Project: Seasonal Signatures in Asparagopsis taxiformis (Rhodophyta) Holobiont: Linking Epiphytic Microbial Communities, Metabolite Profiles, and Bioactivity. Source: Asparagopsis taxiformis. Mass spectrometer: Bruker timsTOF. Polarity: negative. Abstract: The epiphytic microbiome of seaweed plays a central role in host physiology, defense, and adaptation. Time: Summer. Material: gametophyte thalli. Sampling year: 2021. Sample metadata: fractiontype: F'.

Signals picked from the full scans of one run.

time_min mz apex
7.52 313.2386 8.8e3
7.58 213.1860 5.0e4
7.65 473.2826 2.5e4
7.68 275.2019 2.7e4
7.68 297.2439 1.3e4
7.68 399.1518 1.0e4
7.68 301.0349 9.8e3
7.68 377.1697 8.9e3
7.68 379.1682 8.2e3
7.68 303.0331 8.2e3
7.70 313.2389 6.0e3
7.72 189.0770 2.2e4
7.72 129.0559 6.7e3
7.72 175.0617 6.3e3
7.74 319.2281 1.6e4
7.76 251.2020 1.7e5
7.80 299.2020 1.8e5
7.88 233.1551 8.8e4
7.88 433.2595 7.1e3
7.90 309.2441 7.3e3
7.92 239.2021 2.6e4
7.92 339.2182 1.1e4
7.95 391.2491 6.3e3
7.96 415.3221 6.7e3
8.03 301.2178 2.7e5
8.03 255.2334 6.3e4
8.03 638.5137 8.3e3
8.03 640.5118 6.4e3
8.03 636.5154 6.3e3
8.05 227.2020 5.5e6
8.05 365.1645 1.3e4
8.05 557.4975 1.2e4
8.05 533.4065 9.2e3
8.05 295.1897 7.9e3
8.05 267.1947 7.6e3
8.05 309.2052 7.3e3
8.05 646.9486 6.8e3
8.05 648.9459 6.1e3
8.08 627.2971 9.4e3
8.10 370.3331 3.5e4
8.10 430.3542 1.8e4
8.10 416.3389 7.2e3
8.13 277.2177 1.8e5
8.13 250.1452 2.2e4
8.15 393.2646 1.3e4
8.15 563.2954 5.3e3
8.15 565.2939 5.3e3
8.18 265.2176 5.6e3
8.20 451.2065 3.9e4
8.20 489.1810 3.3e4
8.20 487.1834 2.5e4
8.20 511.2278 2.4e4
8.20 497.2117 1.8e4
8.20 533.1306 8.4e3
8.23 666.0595 1.2e4
8.28 205.1598 3.5e5
8.28 722.5698 1.5e4
8.28 720.5723 1.1e4
8.28 724.5688 9.4e3
8.28 660.6549 8.2e3
8.28 658.6573 8.2e3
8.28 160.8429 7.3e3
8.28 238.7538 6.3e3
8.28 240.7517 5.7e3
8.32 253.2174 2.3e6
8.32 583.5126 8.5e3
8.32 571.2671 7.7e3
8.32 311.2595 6.5e3
8.32 293.2101 6.2e3
8.32 321.2050 5.6e3
8.32 559.4221 5.2e3
8.36 435.2754 6.1e3
8.41 279.2331 6.5e3
8.45 229.1601 3.7e4
8.47 281.2487 1.2e4
8.47 726.5287 6.1e3
8.49 303.2334 4.4e5
8.54 241.2175 7.5e5
8.54 437.0725 6.3e3
8.54 415.0907 5.3e3
8.54 571.5124 5.2e3
8.56 301.2176 8.4e4
8.56 230.8484 6.0e3
8.58 353.3064 2.4e4
8.58 369.2650 2.2e4
8.60 279.2332 7.1e5
8.71 329.2491 3.2e4
8.71 484.3059 5.5e3
8.73 437.2913 5.9e3
8.75 305.1978 4.6e4
8.77 352.3227 1.7e4
8.79 267.2333 9.6e4
8.79 412.3435 1.1e4
8.82 351.2907 1.3e4
8.84 481.3325 1.8e4
8.87 554.8037 5.2e4
8.87 552.8058 3.5e4
8.87 558.7997 9.5e3
8.87 550.8080 9.0e3
8.89 305.2489 1.5e5
8.89 449.3300 6.5e3
8.96 350.3065 7.2e3
8.99 335.1595 1.5e4
8.99 255.7741 1.1e4
8.99 475.3458 8.4e3
8.99 439.1700 5.4e3
9.02 255.2332 1.7e7
9.02 585.5281 8.0e4
9.02 255.7122 4.7e4
9.02 533.4549 4.1e4
9.02 255.4703 3.5e4
9.02 511.4731 3.3e4
9.02 255.6884 3.0e4
9.02 255.7020 2.8e4
9.02 811.4644 2.2e4
9.02 663.5053 2.1e4
9.02 255.5826 1.8e4
9.02 255.5514 1.7e4
9.02 355.1584 1.7e4
9.02 255.6213 1.5e4
9.02 255.6739 1.4e4
9.02 337.1574 1.4e4
9.02 323.2205 1.4e4
9.02 295.2261 1.1e4
9.02 337.2362 1.1e4
9.02 255.7940 1.1e4
9.02 809.4655 1.1e4
9.02 561.4376 1.0e4
9.02 255.7535 1.0e4
9.02 729.6245 8.1e3
9.02 256.0986 8.1e3
9.02 676.2710 7.0e3
9.02 313.1917 6.2e3
9.02 256.3521 5.6e3
9.05 658.2772 5.3e3
9.08 355.3222 9.1e3
9.11 584.2904 7.7e3
9.11 582.2925 5.5e3
9.14 489.4159 1.7e4
9.14 690.2834 1.6e4
9.14 477.3583 1.2e4
9.14 429.3950 8.9e3
9.14 465.3711 6.9e3
9.14 635.1506 6.7e3
9.14 270.8435 5.5e3
9.18 331.2644 2.5e4
9.18 353.3061 5.9e3
9.21 281.2487 4.2e6
9.21 432.2480 8.5e4
9.21 478.2534 5.6e4
9.21 470.2226 5.5e4
9.21 468.2246 4.5e4
9.21 492.2691 4.3e4
9.21 611.5427 3.2e4
9.21 837.4794 9.3e3
9.21 349.2363 9.0e3
9.21 519.2515 8.9e3
9.21 517.2531 8.0e3
9.21 689.5207 8.0e3
9.21 361.1750 6.5e3
9.21 363.1734 5.8e3
9.24 124.9245 1.0e5
9.24 126.9223 1.0e5
9.24 553.2263 3.2e4
9.27 555.2245 5.6e4
9.27 695.3114 3.4e4
9.27 681.2962 2.3e4
9.27 613.2473 1.8e4
9.27 295.2645 1.3e4
9.30 601.2298 5.0e4
9.30 615.2453 3.7e4
9.30 599.2317 2.4e4
9.30 595.1972 9.4e3
9.30 429.3950 6.7e3
9.30 637.1489 6.4e3
9.33 415.3064 5.8e4
9.33 700.3241 3.2e4
9.33 401.2906 2.0e4
9.33 543.2649 1.5e4
9.33 541.2657 1.1e4
9.33 551.2953 9.8e3
9.33 565.3106 7.6e3
9.33 505.2892 6.5e3
9.33 479.0986 5.8e3
9.36 686.3085 7.5e4
9.36 443.1220 6.9e3
9.36 680.3179 5.8e3
9.36 713.4375 5.2e3
9.39 727.3383 1.5e4
9.39 741.3536 1.1e4
9.39 172.9108 1.0e4
9.39 497.2672 9.4e3
9.39 509.2856 7.7e3
9.43 307.2648 1.1e5
9.43 467.2867 2.3e4
9.43 487.2386 1.6e4
9.43 311.2598 1.1e4
9.43 485.2412 1.1e4
9.43 449.2643 6.1e3
9.43 469.3901 5.2e3
9.43 494.3499 5.2e3
9.46 407.2655 9.5e4
9.46 138.9402 9.2e4
9.46 443.2421 6.3e4
9.46 591.2008 6.1e4
9.46 453.2710 3.1e4
9.46 589.2043 2.7e4
9.49 269.2490 1.1e6
9.49 599.5445 1.8e4
9.52 479.3745 4.9e4
9.52 465.3591 1.7e4
9.58 242.1766 4.1e4
9.58 760.8341 1.3e4
9.58 762.8323 1.3e4
9.58 764.8301 6.8e3
9.58 806.8403 6.7e3
9.58 798.8088 6.3e3
9.58 758.8366 6.2e3
9.58 808.8370 5.8e3
9.58 796.8114 5.3e3
9.61 658.2779 1.7e4
9.61 715.4579 1.0e4
9.61 672.2931 7.7e3
9.61 295.1555 5.5e3
9.61 701.4426 5.2e3
9.64 219.1393 3.3e4
9.64 281.1399 8.8e3
9.68 157.1236 2.3e4
9.68 623.1910 2.3e4
9.68 587.2145 2.2e4
9.71 529.4629 2.2e4
9.71 585.2163 1.3e4
9.71 395.3169 1.2e4
9.71 621.1922 1.1e4
9.77 295.2647 1.6e5
9.79 501.2580 1.0e4
9.79 539.2338 9.1e3
9.79 537.2353 6.6e3
9.79 547.2641 6.1e3
9.82 459.3269 1.8e4
9.82 505.3327 6.5e3
9.86 369.3014 9.9e3
9.89 473.2827 1.0e4
9.89 393.1647 5.6e3
9.92 339.3272 4.7e5
9.92 658.2778 3.7e4
9.92 417.3224 3.4e4
9.92 403.3069 1.6e4
9.92 672.2933 1.3e4
9.92 669.6219 8.5e3
9.95 686.3089 2.5e5
9.95 700.3246 7.4e4
9.95 516.2884 1.4e4
9.95 676.2796 1.3e4
9.95 640.3035 1.0e4
9.95 391.0213 5.9e3
9.95 441.2631 5.9e3
9.95 476.2763 5.9e3
9.95 496.2821 5.2e3
9.98 283.2647 6.0e6
9.98 613.5601 9.9e4
9.98 757.6566 1.3e4
9.98 924.5738 1.1e4
9.98 507.3709 9.6e3
9.98 351.2524 6.5e3
9.98 525.2721 5.8e3
10.04 477.3586 8.0e3
10.04 473.0734 5.7e3
10.04 581.1448 5.6e3
10.07 365.3428 2.4e4
10.10 309.2804 1.1e5
10.10 687.1043 1.1e4
10.10 649.1299 1.0e4
10.10 685.1065 9.3e3
10.13 445.3690 1.5e5
10.13 441.3737 8.2e3
10.16 537.3161 1.3e5
10.16 529.2855 1.1e5
10.16 527.2876 7.9e4
10.16 551.3322 7.7e4
10.16 491.3107 4.9e4
10.16 585.1993 1.0e4
10.16 631.2054 7.1e3
10.16 583.2001 5.7e3
10.16 573.2347 5.3e3
10.19 503.3740 8.1e3
10.23 607.2633 3.0e4
10.23 615.2940 2.3e4
10.23 605.2651 2.3e4
10.23 629.3097 1.3e4
10.23 140.9865 1.0e4
10.23 485.2651 5.7e3
10.26 451.2932 1.2e4
10.26 569.2881 1.2e4
10.26 405.2865 6.6e3
10.26 720.2951 6.5e3
10.29 375.2938 9.7e4
10.29 605.1823 1.4e4
10.29 567.2049 8.1e3
10.29 335.2959 7.9e3
10.29 603.1822 5.8e3
10.32 389.3094 1.2e5
10.32 311.2959 4.5e4
10.32 615.2120 9.9e3
10.32 827.5524 7.5e3
10.35 571.2170 3.4e4
10.35 569.2193 1.8e4
10.35 697.4073 1.1e4
10.38 537.3160 1.9e5
10.38 529.2853 1.5e5
10.38 527.2874 1.1e5
10.38 551.3320 1.0e5
10.38 491.3105 7.7e4
10.38 459.3267 1.3e4
10.41 124.9244 1.8e5
10.41 559.1827 1.4e5
10.41 513.1773 1.0e5
10.41 549.1538 9.6e4
10.41 557.1848 7.2e4
10.41 511.1790 5.2e4
10.41 573.1997 5.1e4
10.41 547.1558 4.3e4
10.41 138.9402 3.1e4
10.41 140.9380 2.8e4
10.41 553.1499 1.5e4
10.45 531.3039 2.9e4
10.45 443.3532 2.3e4
10.45 108.9965 8.0e3
10.45 391.3113 7.8e3
10.45 424.3429 5.3e3
10.48 496.4006 1.1e5
10.48 510.4163 5.0e4
10.48 336.3273 3.8e4
10.48 486.3721 2.0e4
10.48 681.4120 7.6e3
10.51 297.2802 1.6e5
10.51 686.3084 9.7e4
10.51 700.3240 3.1e4
10.54 699.4219 1.7e4
10.57 329.2886 8.2e4
10.57 825.5724 7.3e3
10.60 668.3181 1.3e4
10.60 638.8976 1.3e4
10.60 636.9002 8.4e3
10.60 640.8957 7.9e3
10.60 669.4109 5.6e3
10.63 607.1956 3.0e4
10.63 617.2251 1.4e4
10.63 605.1956 1.3e4
10.63 573.2162 1.3e4
10.63 575.1702 1.3e4
10.63 585.1987 1.2e4
10.63 539.1930 1.1e4
10.63 615.2282 7.5e3
10.63 583.1999 5.9e3
10.63 537.1949 5.5e3
10.63 573.1725 5.2e3
10.63 631.2394 5.2e3
10.67 365.2851 2.8e5
10.67 411.2906 5.9e4
10.67 425.3061 1.5e4
10.67 547.4222 5.5e3
10.67 720.2954 5.4e3
10.70 112.9858 3.0e4
10.70 729.4335 5.6e3
10.70 649.1303 5.5e3
10.73 695.4276 3.5e4
10.73 623.4533 1.6e4
10.73 326.2704 1.2e4
10.73 409.3114 7.3e3
10.73 489.3583 7.0e3
10.76 519.3909 3.2e5
10.76 482.3494 2.0e4
10.76 130.9986 1.8e4
10.76 579.3287 1.2e4
10.76 663.4879 1.2e4
10.76 581.3257 1.1e4
10.76 571.2960 1.0e4
10.76 711.4229 9.9e3
10.76 130.9443 9.7e3
10.76 620.4839 8.5e3
10.76 569.2966 7.8e3
10.76 593.3439 6.1e3
10.79 573.1993 1.7e4
10.79 581.5264 1.6e4
10.79 563.1698 1.6e4
10.79 527.1936 1.2e4
10.79 162.9825 1.1e4
10.79 655.3062 9.0e3
10.79 832.6776 6.8e3
10.79 587.2137 6.6e3
10.79 476.3866 5.9e3
10.79 525.1951 5.8e3
10.79 161.1005 5.6e3
10.82 126.9051 4.4e5
10.82 713.4385 1.5e5
10.82 172.9107 2.6e4
10.82 695.3918 6.6e3
10.82 595.5422 6.2e3
10.86 449.2946 5.1e4
